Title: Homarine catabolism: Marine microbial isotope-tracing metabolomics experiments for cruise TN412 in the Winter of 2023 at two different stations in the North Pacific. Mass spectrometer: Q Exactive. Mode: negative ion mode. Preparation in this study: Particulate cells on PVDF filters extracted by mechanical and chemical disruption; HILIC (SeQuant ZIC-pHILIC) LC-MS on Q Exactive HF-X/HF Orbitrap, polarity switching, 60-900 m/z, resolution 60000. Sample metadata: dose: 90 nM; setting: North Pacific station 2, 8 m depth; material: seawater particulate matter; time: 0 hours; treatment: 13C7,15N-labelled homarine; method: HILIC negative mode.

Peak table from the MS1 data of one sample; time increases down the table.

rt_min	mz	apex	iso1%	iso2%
16.22	182.056	6.6e4	-	-
16.22	178.073	6.4e4	-	-
16.22	96.019	6.3e4	-	-
16.22	156.041	5.9e4	-	-
16.22	197.083	5.2e4	-	-
16.22	230.068	4.8e4	-	-
16.23	147.067	5.3e5	-	-
16.23	116.024	3.5e5	-	-
16.23	189.078	3.5e5	-	-
16.23	172.062	3.1e5	-	-
16.23	61.017	2.9e5	-	-
16.23	198.078	2.8e5	-	-
16.23	133.040	2.6e5	-	-
16.23	108.056	2.6e5	-	-
16.23	135.055	2.3e5	-	-
16.23	164.046	2.0e5	-	-
16.23	127.050	1.9e5	-	-
16.23	201.078	1.8e5	-	-
16.23	183.067	1.6e5	-	-
16.23	135.067	1.5e5	-	-
16.23	156.056	1.5e5	-	-
16.23	210.078	1.3e5	-	-
16.23	225.089	1.3e5	-	-
16.23	115.029	1.3e5	-	-
16.23	143.035	1.2e5	-	-
16.23	203.093	1.1e5	-	-
16.23	193.073	1.1e5	-	-
16.23	132.019	1.1e5	-	-
16.23	172.051	9.1e4	-	-
16.23	148.062	8.8e4	-	-
16.23	185.046	8.4e4	-	-
16.23	207.088	8.0e4	-	-
16.23	215.094	7.6e4	-	-
16.23	188.094	6.9e4	-	-
16.23	187.073	6.6e4	-	-
16.23	218.105	6.3e4	-	-
16.23	158.054	6.1e4	-	-
16.23	246.100	5.8e4	-	-
16.23	87.019	5.2e4	-	-
16.23	80.024	5.0e4	-	-
16.23	211.278	4.4e4	-	-
16.25	93.019	4.6e4	-	-
16.26	121.028	9.6e4	-	-
16.29	174.078	1.4e5	-	-
16.29	96.969	1.3e5	-	-
16.29	126.030	9.8e4	-	-
16.29	141.030	9.7e4	-	-
16.29	123.038	7.9e4	-	-
16.29	227.105	7.2e4	-	-
16.29	201.089	7.1e4	-	-
16.29	69.016	6.7e4	-	-
16.29	174.041	6.4e4	-	-
16.29	122.054	6.3e4	-	-
16.29	181.052	5.9e4	-	-
16.29	176.065	5.7e4	-	-
16.29	181.072	5.4e4	-	-
16.29	188.082	5.4e4	-	-
16.29	187.098	5.4e4	-	-
16.29	136.014	5.2e4	-	-
16.29	109.051	4.9e4	-	-
16.29	227.069	4.9e4	-	-
16.29	141.020	4.5e4	-	-
16.31	61.001	3.8e5	-	-
16.31	93.045	8.8e4	-	-
16.31	259.095	4.7e4	-	-
16.31	122.024	4.6e4	-	-
16.32	69.008	3.4e5	-	-
16.32	119.024	3.3e5	-	-
16.32	187.062	2.9e5	13	-
16.32	152.046	2.4e5	-	-
16.32	185.083	1.7e5	-	-
16.32	135.030	1.7e5	-	-
16.32	159.030	1.4e5	-	-
16.32	240.871	1.2e5	-	-
16.32	94.040	1.1e5	-	-
16.32	176.082	1.0e5	-	-
16.32	164.057	8.9e4	-	-
16.32	237.871	7.9e4	-	-
16.32	129.030	7.7e4	-	-
16.32	99.055	6.8e4	-	-
16.32	137.071	6.8e4	-	-
16.32	101.034	6.3e4	-	-
16.32	167.057	6.0e4	-	-
16.32	85.003	5.9e4	-	-
16.32	234.872	5.9e4	-	-
16.32	98.966	5.6e4	-	-
16.32	253.085	5.1e4	-	-
16.32	162.893	5.0e4	-	-
16.32	159.893	4.5e4	-	-
16.32	129.055	4.4e4	-	-
16.34	121.040	5.2e5	-	-
16.34	177.078	3.7e5	-	-
16.34	125.035	3.6e5	-	-
16.34	161.046	3.1e5	-	-
16.34	99.019	3.0e5	-	-
16.34	93.033	3.0e5	-	-
16.34	111.019	2.9e5	-	-
16.34	173.046	2.7e5	-	-
16.34	146.035	2.4e5	-	-
16.34	190.073	2.3e5	-	-
16.34	84.019	2.1e5	-	-
16.34	79.029	2.1e5	-	-
16.34	96.008	2.0e5	-	-
16.34	123.019	2.0e5	-	-
16.34	114.019	2.0e5	-	-
16.34	150.030	1.9e5	-	-
16.34	98.035	1.8e5	-	-
16.34	161.082	1.8e5	-	-
16.34	147.030	1.5e5	-	-
16.34	188.057	1.4e5	-	-
16.34	151.050	1.4e5	-	-
16.34	158.072	1.4e5	-	-
16.34	191.057	1.4e5	-	-
16.34	112.039	1.2e5	-	-
16.34	110.024	1.2e5	-	-
16.34	176.046	1.1e5	-	-
16.34	146.054	1.0e5	-	-
16.34	238.870	9.2e4	-	-
16.34	123.030	8.9e4	-	-
16.34	190.062	8.9e4	-	-
16.34	149.035	8.8e4	-	-
16.34	100.003	8.6e4	-	-
16.34	162.030	8.5e4	-	-
16.34	229.084	8.3e4	-	-
16.34	232.084	8.2e4	-	-
16.34	87.008	8.2e4	-	-
16.34	103.029	7.2e4	-	-
16.34	217.073	7.1e4	-	-
16.34	115.050	6.0e4	-	-
16.34	155.045	5.9e4	-	-
16.34	182.047	5.9e4	-	-
16.34	68.024	5.6e4	-	-
16.34	110.071	5.4e4	-	-
16.34	244.084	5.3e4	-	-
16.34	180.041	5.0e4	-	-
16.34	163.051	4.8e4	-	-
16.34	194.056	4.8e4	-	-
16.34	153.066	4.5e4	-	-
16.36	80.964	5.5e5	-	-
16.36	249.970	7.2e4	-	-
16.36	149.082	6.0e4	-	-
16.36	144.019	5.2e4	-	-
16.36	127.014	5.0e4	-	-
16.37	87.044	2.5e5	-	-
16.37	101.060	1.5e5	-	-
16.37	210.059	1.4e5	-	-
16.37	176.057	9.3e4	-	-
16.37	199.062	8.7e4	-	-
16.37	109.003	5.7e4	-	-
16.37	78.918	5.1e4	-	-
16.39	175.062	5.4e5	-	-
16.39	108.019	5.1e5	-	-
16.39	149.046	3.7e5	-	-
16.39	67.029	3.4e5	-	-
16.39	160.051	3.3e5	-	-
16.39	146.071	3.3e5	-	-
16.39	120.019	2.4e5	-	-
16.39	76.003	2.2e5	-	-
16.39	138.030	2.2e5	-	-
16.39	110.043	2.1e5	-	-
16.39	113.035	1.8e5	-	-
16.39	119.060	1.8e5	-	-
16.39	174.067	1.8e5	-	-
16.39	117.020	1.7e5	-	-
16.39	94.004	1.7e5	-	-
16.39	137.046	1.6e5	-	-
16.39	73.016	1.6e5	-	-
16.39	73.028	1.6e5	-	-
16.39	228.089	1.6e5	-	-
16.39	184.062	1.5e5	-	-
16.39	158.046	1.5e5	-	-
16.39	164.082	1.5e5	-	-
16.39	200.094	1.4e5	-	-
16.39	204.089	1.4e5	-	-
16.39	205.073	1.3e5	-	-
16.39	158.035	1.1e5	-	-
16.39	155.035	1.0e5	-	-
16.39	135.019	9.8e4	-	-
16.39	72.992	9.8e4	-	-
16.39	97.003	9.4e4	-	-
16.39	239.105	8.3e4	-	-
16.39	149.054	7.9e4	-	-
16.39	108.032	7.0e4	-	-
16.39	85.040	7.0e4	-	-
16.39	226.073	7.0e4	-	-
16.39	168.041	6.8e4	-	-
16.39	96.032	6.4e4	-	-
16.39	80.000	6.0e4	-	-
16.39	219.088	5.8e4	-	-
16.39	223.073	5.6e4	-	-
16.39	112.003	4.4e4	-	-
16.40	115.075	2.1e5	-	-
16.40	164.065	7.2e4	-	-
16.40	165.041	6.8e4	-	-
16.40	61.027	6.6e4	-	-
16.40	112.051	6.1e4	-	-
16.40	71.013	5.8e4	-	-
16.40	152.082	5.5e4	-	-
16.42	115.014	1.1e5	-	-
16.42	72.008	1.0e5	-	-
16.42	112.998	5.0e4	-	-
16.67	99.925	7.8e4	-	-
16.70	61.017	1.4e5	-	-
16.73	117.020	7.8e4	-	-
16.73	218.068	5.0e4	-	-
16.73	123.030	4.6e4	-	-
16.84	190.918	4.5e4	-	-
16.87	61.017	3.0e5	-	-
16.89	117.020	6.6e4	-	-
16.90	72.992	5.1e4	-	-
16.90	66.017	4.9e4	-	-
16.93	134.981	1.9e5	-	-
16.98	229.084	4.6e4	-	-
17.00	61.001	3.0e5	-	-
17.00	117.020	8.0e4	-	-
17.06	176.057	5.6e4	-	-
17.06	198.956	4.8e4	-	-
17.09	123.030	5.0e4	-	-
17.11	117.020	1.0e5	-	-
17.11	132.039	5.0e4	-	-
17.11	135.038	4.6e4	-	-
17.14	115.029	1.0e5	-	-
17.14	162.078	9.3e4	-	-
17.14	146.046	6.9e4	-	-
17.14	182.047	5.5e4	-	-
17.14	61.027	5.4e4	-	-
17.14	148.112	4.6e4	-	-
17.14	112.051	4.4e4	-	-
17.15	117.928	1.9e5	-	-
17.20	210.078	8.7e4	-	-
17.20	85.040	5.5e4	-	-
17.20	118.004	5.2e4	-	-
17.20	141.030	5.2e4	-	-
17.20	99.055	5.2e4	-	-
17.20	160.070	4.9e4	-	-
17.20	137.071	4.6e4	-	-
17.21	133.040	2.1e5	-	-
17.21	96.056	1.8e5	-	-
17.21	152.046	1.7e5	-	-
17.21	119.060	1.5e5	-	-
17.21	117.020	1.1e5	-	-
17.21	178.062	1.0e5	-	-
17.21	146.054	8.3e4	-	-
17.21	159.030	6.5e4	-	-
17.21	93.028	5.7e4	-	-
17.21	165.041	5.3e4	-	-
17.23	118.040	5.2e5	-	-
17.23	116.024	3.0e5	-	-
17.23	184.062	1.3e5	-	-
17.23	127.050	1.1e5	-	-
17.23	117.045	8.7e4	-	-
17.23	242.105	6.8e4	-	-
17.23	118.926	5.7e4	-	-
17.23	123.030	4.6e4	-	-
17.23	123.038	4.6e4	-	-
17.23	123.067	4.6e4	-	-
17.23	128.034	4.5e4	-	-
17.26	134.894	6.1e4	-	-
17.28	117.020	1.1e5	-	-
17.28	194.905	1.0e5	-	-
17.28	71.013	5.6e4	-	-
17.28	116.034	5.2e4	-	-
17.31	211.074	5.5e4	-	-
17.31	166.952	5.3e4	-	-
17.32	213.074	1.5e5	-	-
17.32	73.016	1.0e5	-	-
17.32	126.030	6.5e4	-	-
17.32	203.057	6.0e4	-	-
17.32	129.045	4.5e4	-	-
17.34	193.073	9.5e4	-	-
17.34	147.055	6.7e4	-	-
17.34	198.956	5.4e4	-	-
17.34	232.084	5.1e4	-	-
17.34	129.030	4.6e4	-	-
17.35	243.100	6.7e4	-	-
17.35	190.918	5.4e4	-	-
17.35	167.057	5.0e4	-	-
17.35	255.100	4.4e4	-	-
17.37	76.987	3.4e5	-	-
17.37	96.008	1.4e5	-	-
17.37	61.004	5.1e4	-	-
17.38	61.017	2.0e5	-	-
17.38	104.024	1.4e5	-	-
17.38	137.054	6.1e4	-	-
17.38	164.065	4.8e4	-	-
17.38	211.912	4.8e4	-	-
17.40	61.017	2.8e5	-	-
17.43	190.062	4.8e4	-	-
17.45	65.997	4.3e5	-	-
17.45	146.035	1.9e5	-	-
17.45	173.046	1.8e5	-	-
17.45	166.062	1.6e5	-	-
17.45	139.050	1.3e5	-	-
17.45	164.082	8.8e4	-	-
17.45	135.019	7.3e4	-	-
17.45	263.912	6.9e4	-	-
17.45	206.068	5.1e4	-	-
17.45	155.045	4.8e4	-	-
17.45	219.088	4.4e4	-	-
17.46	93.008	4.8e5	-	-
17.46	108.019	4.5e5	-	-
17.46	125.035	3.2e5	-	-
17.46	69.008	2.9e5	-	-
17.46	160.051	2.7e5	-	-
17.46	187.062	2.6e5	-	-
17.46	99.019	2.3e5	-	-
17.46	202.073	2.0e5	-	-
17.46	164.046	1.9e5	-	-
17.46	98.035	1.8e5	-	-
17.46	190.073	1.7e5	-	-
17.46	117.020	1.7e5	-	-
17.46	123.019	1.6e5	-	-
17.46	110.043	1.6e5	-	-
17.46	94.004	1.5e5	-	-
17.46	174.067	1.4e5	-	-
17.46	76.003	1.4e5	-	-
17.46	147.030	1.4e5	-	-
17.46	150.030	1.3e5	-	-
17.46	84.019	1.3e5	-	-
17.46	142.040	1.2e5	-	-
17.46	165.077	1.2e5	-	-
17.46	158.046	1.1e5	-	-
17.46	94.040	9.6e4	-	-
17.46	143.035	9.3e4	-	-
17.46	172.051	9.3e4	-	-
17.46	170.046	9.2e4	-	-
17.46	177.041	9.2e4	-	-
17.46	196.062	9.1e4	-	-
17.46	97.003	8.9e4	-	-
17.46	188.094	8.5e4	-	-
17.46	176.046	8.4e4	-	-
17.46	100.003	8.2e4	-	-
17.46	180.077	7.5e4	-	-
17.46	230.105	7.3e4	-	-
17.46	185.046	7.0e4	-	-
17.46	199.073	6.9e4	-	-
17.46	61.027	6.8e4	-	-
17.46	226.073	6.7e4	-	-
17.46	149.054	6.5e4	-	-
17.46	237.089	6.3e4	-	-
17.46	108.044	6.2e4	-	-
17.46	229.084	6.2e4	-	-
17.46	141.030	5.5e4	-	-
17.46	80.024	5.5e4	-	-
17.46	131.060	5.4e4	-	-
17.46	172.070	5.2e4	-	-
17.46	241.084	5.2e4	-	-
17.46	103.029	5.0e4	-	-
17.46	96.019	4.8e4	-	-
17.46	178.073	4.6e4	-	-
17.49	61.001	3.3e5	-	-
17.49	209.009	2.6e5	-	-
17.49	165.019	1.2e5	-	-
17.51	187.073	4.4e4	-	-
17.52	61.027	5.5e4	-	-
17.58	76.987	2.7e5	-	-
17.58	188.954	5.5e4	-	-
17.62	61.017	2.9e5	-	-
17.62	100.984	7.8e4	-	-
17.65	61.001	4.1e5	-	-
17.65	61.115	1.8e5	-	-
17.66	133.984	1.9e5	-	-
17.66	212.132	4.9e4	-	-
17.69	114.933	1.6e5	-	-
17.69	118.926	7.8e4	-	-
17.71	117.928	2.9e5	-	-
17.71	99.925	1.2e5	-	-
17.71	134.894	6.0e4	-	-
17.71	101.035	4.7e4	-	-
17.71	168.077	4.6e4	-	-
17.71	172.070	4.4e4	-	-
17.73	194.905	1.5e5	-	-
17.74	76.990	4.1e5	-	-
17.77	176.046	5.5e4	-	-
17.79	138.066	2.3e5	-	-
17.79	117.019	9.2e4	-	-
17.79	107.037	6.8e4	-	-
17.79	148.062	6.0e4	-	-
17.79	207.088	5.6e4	-	-
17.79	172.051	5.5e4	-	-
17.79	123.030	5.0e4	-	-
17.81	180.077	4.4e4	-	-
17.82	61.002	1.6e5	-	-
17.84	166.952	5.3e4	-	-
17.93	112.936	3.1e5	-	-
17.93	239.105	5.6e4	-	-
17.94	61.017	2.9e5	-	-
17.94	95.979	6.3e4	-	-
17.96	117.020	6.0e4	-	-
17.96	188.954	5.2e4	-	-
17.96	215.009	4.6e4	-	-
17.98	61.017	2.0e5	-	-
17.99	230.105	5.9e4	-	-
17.99	190.918	4.6e4	-	-
18.01	263.912	4.7e4	-	-
18.05	112.936	4.9e5	-	-
18.05	61.002	1.2e5	-	-
18.08	76.987	2.3e5	-	-
18.08	138.066	2.1e5	-	-
18.08	117.020	7.6e4	-	-
